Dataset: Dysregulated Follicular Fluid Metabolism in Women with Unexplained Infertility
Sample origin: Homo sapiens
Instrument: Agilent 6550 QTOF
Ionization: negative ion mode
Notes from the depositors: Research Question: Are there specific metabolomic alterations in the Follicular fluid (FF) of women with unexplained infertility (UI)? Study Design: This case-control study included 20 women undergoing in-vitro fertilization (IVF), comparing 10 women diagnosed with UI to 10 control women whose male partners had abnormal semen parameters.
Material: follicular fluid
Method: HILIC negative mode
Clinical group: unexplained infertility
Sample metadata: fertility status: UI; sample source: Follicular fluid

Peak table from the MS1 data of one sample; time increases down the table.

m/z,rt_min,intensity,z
770.5597,1.22,2.1e4,1
766.5304,1.22,2.1e4,-
768.5363,1.22,1.9e4,1
121.0270,1.22,1.8e4,-
265.0686,1.22,1.8e4,-
162.0290,1.22,1.7e4,-
851.5590,1.22,1.3e4,-
800.5298,1.22,1.2e4,-
790.5250,1.22,8.8e3,-
283.2595,1.22,8.8e3,-
776.5318,1.22,8.1e3,-
878.5079,1.22,6.9e3,1
409.1017,1.27,1.5e5,1
611.4031,1.27,1.5e5,1
373.1247,1.27,6.7e4,1
587.1628,1.27,4.1e4,1
473.2770,1.27,4.0e4,1
383.0862,1.27,3.3e4,-
279.2291,1.27,2.3e4,-
621.4307,1.27,1.9e4,-
195.0630,1.27,1.6e4,-
235.0575,1.27,1.5e4,-
551.1855,1.27,1.4e4,-
255.2291,1.27,1.2e4,-
151.0371,1.27,1.1e4,-
379.0904,1.27,1.0e4,-
850.4841,1.27,9.7e3,1
553.1999,1.27,9.3e3,-
441.2399,1.27,8.1e3,-
353.0962,1.27,6.4e3,-
136.0142,1.27,5.3e3,-
419.1315,1.27,5.2e3,-
257.0417,1.34,4.7e4,-
589.1738,1.34,3.4e4,1
165.0528,1.34,3.3e4,-
135.0424,1.34,2.9e4,-
317.0983,1.34,2.8e4,-
341.0984,1.34,2.6e4,1
287.0882,1.34,2.3e4,-
557.1522,1.34,2.1e4,1
